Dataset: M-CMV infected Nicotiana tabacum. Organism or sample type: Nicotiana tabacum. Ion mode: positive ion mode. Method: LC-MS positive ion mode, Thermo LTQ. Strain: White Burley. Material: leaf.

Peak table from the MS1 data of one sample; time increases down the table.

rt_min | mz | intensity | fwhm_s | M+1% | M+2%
0.02 | 154.8 | 3.5e5 | 2 | - | -
0.02 | 136.9 | 2.2e5 | 2 | - | -
0.02 | 151.0 | 1.1e5 | 2 | - | -
0.02 | 182.9 | 7.8e4 | 2 | - | -
0.54 | 122.9 | 4.4e6 | 4 | 14 | 14
0.54 | 146.1 | 5.9e5 | 6 | - | -
0.54 | 219.9 | 2.8e5 | 4 | - | -
0.54 | 220.9 | 2.7e5 | 4 | - | -
0.54 | 119.0 | 2.3e5 | 4 | - | -
0.54 | 89.1 | 2.3e5 | 4 | - | -
0.54 | 232.9 | 1.9e5 | 4 | - | -
0.54 | 178.9 | 1.3e5 | 4 | - | -
0.54 | 248.8 | 8.8e4 | 4 | - | -
0.54 | 150.9 | 1.7e6 | 4 | 20 | 21
0.54 | 138.8 | 1.1e6 | 4 | 2 | 3
0.54 | 166.8 | 1.0e6 | 4 | - | -
0.54 | 218.9 | 8.6e5 | 4 | - | -
0.54 | 105.0 | 5.8e5 | 4 | 15 | 17
0.54 | 164.8 | 3.7e5 | 4 | - | -
0.54 | 180.9 | 1.7e5 | 4 | - | -
0.54 | 148.9 | 1.7e5 | 4 | - | -
0.55 | 136.8 | 9.7e5 | 4 | - | -
0.55 | 234.7 | 3.4e5 | 4 | - | -
0.55 | 121.0 | 2.8e5 | 4 | - | -
0.55 | 166.2 | 2.5e5 | 5 | - | -
0.55 | 133.0 | 1.3e5 | 5 | - | -
0.55 | 194.8 | 1.3e5 | 4 | - | -
0.55 | 135.0 | 7.1e4 | 4 | - | -
0.56 | 138.0 | 2.6e5 | 5 | - | -
0.56 | 184.5 | 1.4e5 | 3 | - | -
0.56 | 147.1 | 1.0e5 | 5 | - | -
0.56 | 234.1 | 1.5e5 | 4 | - | -
0.56 | 156.9 | 8.2e4 | 4 | - | -
0.56 | 246.9 | 7.7e4 | 5 | - | -
0.59 | 112.0 | 9.2e4 | 5 | - | -
0.60 | 236.9 | 7.9e4 | 6 | 21 | 28
0.61 | 321.0 | 1.8e5 | 2 | 18 | -
0.61 | 404.8 | 1.1e5 | 3 | 22 | -
0.61 | 323.0 | 7.1e4 | 2 | 17 | -
0.61 | 488.8 | 1.1e5 | 2 | 20 | -
0.61 | 572.6 | 7.2e4 | 2 | 20 | -
0.62 | 84.9 | 7.3e4 | 5 | - | -
0.62 | 168.8 | 6.4e5 | 3 | - | -
0.62 | 374.8 | 4.5e5 | 2 | - | -
0.62 | 544.8 | 2.7e5 | 2 | 12 | 25
0.62 | 628.7 | 1.1e5 | 2 | 20 | -
0.62 | 796.5 | 9.0e4 | 2 | 31 | -
0.62 | 526.8 | 6.7e4 | 3 | - | -
0.63 | 290.9 | 9.2e5 | 2 | 7 | 28
0.63 | 206.9 | 8.3e5 | 3 | 3 | 22
0.63 | 542.7 | 5.5e5 | 2 | 12 | -
0.63 | 458.7 | 3.8e5 | 2 | - | -
0.63 | 626.6 | 1.9e5 | 2 | 22 | -
0.63 | 460.8 | 1.6e5 | 2 | - | -
0.63 | 712.6 | 1.0e5 | 2 | - | -
0.63 | 632.7 | 7.4e4 | 2 | - | -
0.63 | 794.5 | 7.4e4 | 2 | 55 | -
0.63 | 548.8 | 6.8e4 | 2 | - | -
0.63 | 380.9 | 6.5e4 | 2 | - | -
0.64 | 710.5 | 1.0e5 | 3 | 31 | -
0.64 | 532.6 | 1.1e5 | 1 | 29 | -
0.64 | 112.9 | 9.1e4 | 1 | - | -
0.64 | 196.9 | 7.7e4 | 2 | - | -
0.64 | 534.7 | 7.1e4 | 2 | - | -
0.64 | 616.7 | 6.6e4 | 1 | - | -
0.65 | 243.1 | 3.9e5 | 1 | - | -
0.65 | 171.0 | 3.6e5 | 1 | - | -
0.65 | 175.1 | 1.2e5 | 1 | - | -
0.65 | 263.2 | 1.2e5 | 1 | 15 | 23
0.65 | 219.1 | 9.4e4 | 2 | - | -
0.65 | 172.1 | 9.1e4 | 1 | - | -
0.66 | 104.0 | 4.9e6 | 1 | 6 | 3
0.66 | 225.1 | 1.0e6 | 1 | 18 | 2
0.66 | 133.0 | 4.9e5 | 1 | - | -
0.66 | 185.1 | 2.4e5 | 1 | - | -
0.66 | 90.0 | 1.6e5 | 2 | - | -
0.66 | 184.1 | 1.1e5 | 3 | - | -
0.66 | 304.2 | 9.2e4 | 2 | 23 | 14
0.66 | 147.1 | 2.5e6 | 1 | - | -
0.66 | 134.0 | 7.2e5 | 1 | 7 | -
0.66 | 321.0 | 9.4e4 | 1 | - | -
0.67 | 120.0 | 3.4e5 | 2 | 8 | -
0.68 | 148.0 | 2.5e6 | 2 | 7 | -
0.68 | 170.1 | 6.4e5 | 2 | - | -
0.68 | 339.3 | 2.5e5 | 2 | 13 | 8
0.68 | 202.0 | 2.1e5 | 2 | 17 | -
0.68 | 357.1 | 2.1e5 | 2 | 18 | -
0.68 | 188.0 | 1.4e5 | 2 | 15 | -
0.68 | 334.9 | 1.2e5 | 2 | 14 | -
0.68 | 187.2 | 1.1e5 | 2 | - | -
0.68 | 290.9 | 9.7e4 | 1 | - | -
0.68 | 356.2 | 9.4e4 | 2 | - | -
0.68 | 338.4 | 8.0e4 | 2 | - | -
0.69 | 286.0 | 9.0e4 | 4 | - | -
0.69 | 152.1 | 8.0e4 | 2 | - | -
0.69 | 201.3 | 7.8e4 | 2 | - | -
0.69 | 265.1 | 6.9e4 | 1 | - | -
0.69 | 205.2 | 1.2e6 | 4 | 8 | -
0.69 | 118.1 | 5.9e5 | 3 | 8 | -
0.69 | 176.2 | 9.2e4 | 2 | - | -
0.70 | 169.2 | 2.3e5 | 3 | - | -
0.70 | 114.1 | 2.2e5 | 1 | 16 | -
0.70 | 163.0 | 2.0e5 | 3 | 12 | -
0.70 | 204.2 | 1.6e5 | 4 | - | -
0.70 | 145.0 | 8.3e4 | 3 | - | -
0.71 | 198.0 | 6.5e5 | 3 | 9 | 3
0.71 | 309.2 | 2.0e5 | 2 | - | -
0.71 | 177.1 | 1.3e5 | 3 | 8 | -
0.72 | 137.0 | 3.1e5 | 2 | - | -
0.72 | 310.2 | 1.2e5 | 2 | - | -
0.72 | 242.1 | 1.2e5 | 2 | 18 | -
0.72 | 179.3 | 6.9e4 | 2 | - | -
0.73 | 138.1 | 2.4e5 | 2 | 11 | -
0.73 | 154.0 | 2.0e5 | 3 | - | -
0.73 | 132.1 | 1.3e5 | 2 | - | -
0.73 | 160.1 | 1.0e5 | 2 | - | -
0.74 | 374.3 | 1.9e5 | 3 | - | -
0.74 | 93.0 | 1.2e5 | 3 | 6 | -
0.74 | 150.1 | 1.4e5 | 2 | - | -
0.75 | 116.0 | 6.7e5 | 2 | 11 | -
0.75 | 86.0 | 2.3e5 | 2 | 8 | -
0.76 | 434.1 | 4.4e5 | 2 | 15 | 4
0.76 | 193.0 | 2.1e5 | 4 | 10 | -
0.77 | 226.1 | 6.3e5 | 4 | 11 | -
0.77 | 272.1 | 3.2e5 | 2 | 12 | -
0.77 | 98.0 | 2.1e5 | 2 | - | -
0.78 | 118.1 | 1.5e5 | 2 | - | -
0.79 | 286.1 | 4.5e5 | 3 | - | -
0.79 | 144.1 | 8.7e4 | 2 | - | -
0.80 | 131.1 | 3.3e5 | 2 | - | -
0.80 | 210.1 | 1.7e6 | 2 | 8 | 2
0.80 | 274.2 | 8.6e4 | 2 | 16 | -
0.81 | 242.0 | 2.1e5 | 2 | 10 | -
0.82 | 175.1 | 2.6e5 | 2 | 10 | -
0.82 | 174.2 | 1.4e5 | 2 | - | -
0.82 | 287.2 | 8.8e4 | 5 | 20 | 9
0.83 | 360.1 | 2.2e6 | 2 | 13 | 3
0.83 | 255.2 | 5.8e5 | 2 | 13 | 2
0.83 | 335.1 | 3.9e5 | 2 | 12 | 3
0.83 | 701.9 | 2.2e5 | 2 | 20 | 6
0.83 | 144.1 | 1.1e5 | 2 | - | -
0.83 | 676.9 | 7.0e4 | 2 | 39 | 8
0.84 | 150.1 | 1.6e5 | 2 | - | -
0.86 | 102.0 | 4.9e5 | 2 | 8 | -
0.86 | 84.0 | 4.0e5 | 2 | 8 | -
0.86 | 272.2 | 7.8e4 | 2 | 22 | -
0.87 | 330.2 | 1.7e5 | 2 | 14 | 5
0.87 | 172.1 | 1.5e5 | 2 | 14 | -
0.88 | 267.1 | 6.9e4 | 2 | 21 | -
0.88 | 152.0 | 1.3e6 | 3 | 5 | -
0.88 | 135.0 | 2.4e5 | 3 | - | -
0.88 | 161.1 | 1.3e5 | 2 | - | -
0.89 | 322.0 | 1.3e5 | 3 | 22 | 7
0.90 | 136.0 | 5.0e6 | 2 | 7 | -
0.90 | 244.2 | 8.1e4 | 2 | - | -
0.90 | 369.0 | 7.2e4 | 2 | - | -
0.93 | 522.1 | 9.5e4 | 2 | 24 | 7
0.94 | 146.1 | 5.8e5 | 2 | 8 | -
0.94 | 144.1 | 8.3e4 | 2 | - | -
0.95 | 118.0 | 9.8e5 | 2 | 6 | 1
0.95 | 244.1 | 2.8e5 | 2 | 11 | -
0.96 | 515.4 | 6.5e4 | 2 | 25 | -
0.97 | 130.0 | 1.8e5 | 2 | 12 | -
0.97 | 220.2 | 7.2e4 | 2 | 16 | -
1.00 | 256.1 | 3.5e5 | 2 | 14 | 3
1.00 | 139.1 | 1.2e5 | 2 | 10 | -
1.00 | 242.1 | 7.3e4 | 3 | - | -
1.01 | 130.1 | 9.5e4 | 2 | - | -
1.03 | 132.1 | 3.5e5 | 2 | - | -
1.04 | 168.1 | 2.2e5 | 2 | - | -
1.07 | 149.1 | 1.8e6 | 2 | 10 | -
1.08 | 170.0 | 3.9e6 | 2 | 9 | 1
1.08 | 339.0 | 2.2e5 | 2 | 14 | -
1.09 | 240.2 | 4.5e5 | 2 | 18 | -
1.09 | 102.1 | 1.7e5 | 2 | - | -
1.11 | 153.1 | 1.6e7 | 2 | 6 | 5
1.11 | 305.0 | 3.9e5 | 3 | 13 | -
1.11 | 304.2 | 1.4e5 | 3 | - | -
1.13 | 150.2 | 3.5e5 | 2 | 12 | -
1.13 | 124.0 | 7.0e4 | 2 | - | -
1.15 | 179.2 | 3.9e5 | 2 | 15 | -
1.15 | 240.2 | 3.8e5 | 2 | 17 | -
1.15 | 356.0 | 7.8e4 | 2 | 34 | -
1.16 | 341.3 | 1.0e5 | 2 | 21 | 7
1.17 | 163.1 | 5.5e7 | 2 | 9 | 1
1.17 | 324.8 | 6.9e5 | 2 | 18 | -
1.21 | 438.0 | 2.6e5 | 6 | - | -
1.22 | 93.0 | 3.0e5 | 4 | 6 | 2
1.25 | 144.2 | 1.0e5 | 2 | 19 | -
1.25 | 215.1 | 6.9e4 | 6 | - | -
1.26 | 515.4 | 3.4e5 | 2 | 27 | 3
1.26 | 193.0 | 2.4e5 | 5 | 11 | -
1.26 | 139.1 | 8.4e4 | 2 | - | -
1.27 | 210.0 | 3.6e6 | 5 | 8 | 2
1.27 | 172.2 | 1.5e5 | 3 | 16 | -
1.27 | 159.1 | 1.1e5 | 12 | - | -
1.28 | 202.2 | 7.5e5 | 2 | 14 | -
1.28 | 222.1 | 3.3e5 | 6 | 13 | -
1.31 | 179.1 | 7.4e5 | 2 | 15 | -
1.31 | 357.3 | 2.5e5 | 2 | 22 | -
